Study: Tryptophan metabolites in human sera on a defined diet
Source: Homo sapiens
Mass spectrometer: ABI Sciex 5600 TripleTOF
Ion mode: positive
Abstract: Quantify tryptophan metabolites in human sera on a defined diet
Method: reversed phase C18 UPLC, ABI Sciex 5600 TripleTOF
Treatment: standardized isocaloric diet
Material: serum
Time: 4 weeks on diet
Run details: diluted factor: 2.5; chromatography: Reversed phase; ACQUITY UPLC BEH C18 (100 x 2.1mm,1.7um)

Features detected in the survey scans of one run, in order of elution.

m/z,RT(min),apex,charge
217.884,5.83,1.3e2,-
187.976,5.83,1.2e2,-
371.362,5.83,1.2e2,-
151.937,5.83,1.0e2,-
245.883,5.83,1.0e2,-
207.124,5.83,1.0e2,-
155.018,5.83,1.0e2,-
85.002,5.83,9.7e1,-
253.207,5.83,9.6e1,-
151.124,5.83,9.2e1,-
72.086,5.83,7.6e1,-
154.980,5.83,7.5e1,-
98.068,5.83,7.4e1,-
67.029,5.83,7.4e1,-
129.984,5.83,7.2e1,-
270.311,5.83,7.1e1,-
82.020,5.83,6.8e1,-
115.950,5.83,6.7e1,-
131.942,5.83,4.6e1,-
183.121,5.87,7.3e2,-
151.090,5.87,6.8e2,-
333.228,5.87,5.5e2,-
181.103,5.87,4.9e2,-
223.120,5.87,2.5e2,-
202.131,5.87,1.4e2,-
356.305,5.87,1.2e2,-
121.039,5.87,1.2e2,-
225.983,5.87,9.7e1,-
197.106,5.87,8.9e1,-
133.040,5.87,4.0e1,-
155.098,5.91,9.9e1,-
240.117,5.91,4.5e1,-
271.144,5.94,1.9e2,-
223.086,5.94,6.2e1,-
177.110,5.94,5.5e1,-
283.148,5.98,3.6e2,-
139.088,5.98,1.6e2,-
237.195,5.98,9.2e1,-
128.083,5.98,8.0e1,-
176.088,5.98,7.5e1,-
153.141,5.98,7.0e1,-
135.939,5.98,4.4e1,-
418.243,6.02,6.4e2,-
489.293,6.02,6.1e2,-
289.184,6.02,5.9e2,-
211.165,6.02,5.1e2,-
111.090,6.02,2.5e2,-
120.091,6.02,1.3e2,-
273.200,6.02,1.2e2,-
392.335,6.02,8.2e1,-
179.089,6.02,8.1e1,-
209.106,6.02,7.8e1,-
239.264,6.02,6.8e1,-
85.072,6.02,5.0e1,-
135.129,6.02,4.8e1,-
222.143,6.02,4.2e1,-
212.149,6.06,6.3e2,-
166.104,6.06,3.8e2,-
137.109,6.06,2.3e2,-
119.096,6.06,1.8e2,-
141.108,6.06,1.7e2,-
171.162,6.06,9.0e1,-
163.090,6.06,7.3e1,-
96.052,6.06,6.9e1,-
152.126,6.06,5.0e1,-
179.125,6.10,4.8e2,-
215.150,6.10,3.0e2,-
169.139,6.10,5.9e1,-
225.141,6.17,1.9e2,-
81.076,6.17,7.6e1,-
113.044,6.17,7.0e1,-
136.125,6.17,6.7e1,-
127.087,6.17,6.4e1,-
218.951,6.17,4.2e1,-
125.108,6.21,6.6e2,-
236.194,6.21,6.2e2,-
218.047,6.21,6.0e2,-
113.973,6.21,5.3e2,-
205.108,6.21,4.7e2,-
126.976,6.21,3.7e2,-
123.094,6.21,3.6e2,-
151.126,6.21,3.4e2,-
220.135,6.21,3.0e2,-
110.069,6.21,2.1e2,-
140.081,6.21,2.0e2,-
132.014,6.21,1.8e2,-
172.011,6.21,1.6e2,-
171.098,6.21,1.6e2,-
171.013,6.21,1.2e2,-
154.983,6.21,1.2e2,-
130.020,6.21,1.1e2,-
102.962,6.21,9.5e1,-
219.087,6.21,9.2e1,-
86.066,6.21,8.6e1,-
79.005,6.21,8.3e1,-
105.963,6.21,6.4e1,-
139.089,6.25,5.4e2,-
107.095,6.25,1.6e2,-
121.077,6.25,1.3e2,-
188.033,6.25,6.7e1,-
252.183,6.25,5.5e1,-
118.948,6.25,5.0e1,-
87.052,6.25,4.8e1,-
171.119,6.29,2.5e2,-
135.958,6.29,1.5e2,-
143.097,6.29,1.0e2,-
269.168,6.29,9.4e1,-
303.213,6.33,5.5e2,-
377.259,6.33,4.1e2,-
355.275,6.33,1.7e2,-
154.102,6.33,7.3e1,-
153.039,6.40,7.2e2,-
239.115,6.40,4.3e2,-
53.017,6.40,4.1e2,-
175.052,6.40,2.5e2,-
193.143,6.40,1.7e2,-
319.169,6.40,1.2e2,-
239.154,6.40,8.9e1,-
218.131,6.40,6.7e1,-
156.118,6.40,6.4e1,-
158.098,6.40,5.4e1,-
151.126,6.44,6.5e2,-
179.126,6.44,4.9e2,-
123.066,6.44,2.8e2,-
128.983,6.44,2.6e2,-
90.955,6.44,2.2e2,-
104.079,6.44,1.4e2,-
182.100,6.44,1.3e2,-
299.181,6.52,6.6e2,-
134.083,6.52,7.8e1,-
67.032,6.52,7.8e1,-
112.085,6.52,6.3e1,-
87.051,6.56,7.7e2,-
171.013,6.56,5.7e2,-
193.104,6.56,2.8e2,-
153.106,6.56,2.6e2,-
140.082,6.56,2.2e2,-
237.195,6.56,2.1e2,-
126.972,6.56,1.9e2,-
383.336,6.56,1.7e2,-
211.119,6.56,1.7e2,-
267.151,6.56,1.6e2,-
191.127,6.56,1.3e2,-
172.995,6.56,1.1e2,-
163.127,6.56,1.1e2,-
392.335,6.56,9.4e1,-
175.129,6.56,8.7e1,-
229.166,6.56,8.1e1,-
185.005,6.56,8.1e1,-
218.951,6.56,5.9e1,-
245.165,6.60,6.1e2,-
132.015,6.60,1.1e2,-
172.151,6.60,9.4e1,-
234.114,6.60,8.0e1,-
101.068,6.60,4.4e1,-
185.111,6.63,1.3e2,-
111.973,6.63,5.5e1,-
132.114,6.67,6.2e1,-
109.110,6.71,5.6e2,-
167.125,6.71,5.4e2,-
240.122,6.71,4.2e2,-
421.292,6.71,4.0e2,-
146.074,6.71,3.3e2,-
225.134,6.71,3.2e2,-
399.306,6.71,2.5e2,-
161.027,6.71,2.4e2,-
220.204,6.71,2.1e2,-
167.933,6.71,2.1e2,-
125.107,6.71,1.9e2,-
159.127,6.71,1.8e2,-
191.960,6.71,1.5e2,-
170.101,6.71,1.5e2,-
465.498,6.71,1.5e2,-
165.107,6.71,1.4e2,-
115.098,6.71,1.2e2,-
167.089,6.71,1.1e2,-
163.091,6.71,1.1e2,-
81.076,6.71,1.0e2,-
158.097,6.71,1.0e2,-
257.168,6.71,9.5e1,-
91.512,6.71,9.3e1,-
131.963,6.71,9.2e1,-
116.081,6.71,9.1e1,-
151.127,6.71,8.8e1,-
168.121,6.71,8.8e1,-
103.965,6.71,7.8e1,-
223.191,6.71,7.6e1,-
124.051,6.71,7.5e1,-
163.956,6.71,6.3e1,-
105.078,6.71,4.8e1,-
108.055,6.71,4.4e1,-
83.056,6.71,3.9e1,-
347.245,6.75,5.8e2,1
175.052,6.75,5.7e2,-
137.073,6.75,3.5e2,-
227.050,6.75,3.3e2,-
325.259,6.75,2.2e2,-
199.052,6.75,1.6e2,-
245.103,6.75,1.4e2,-
137.145,6.75,1.3e2,-
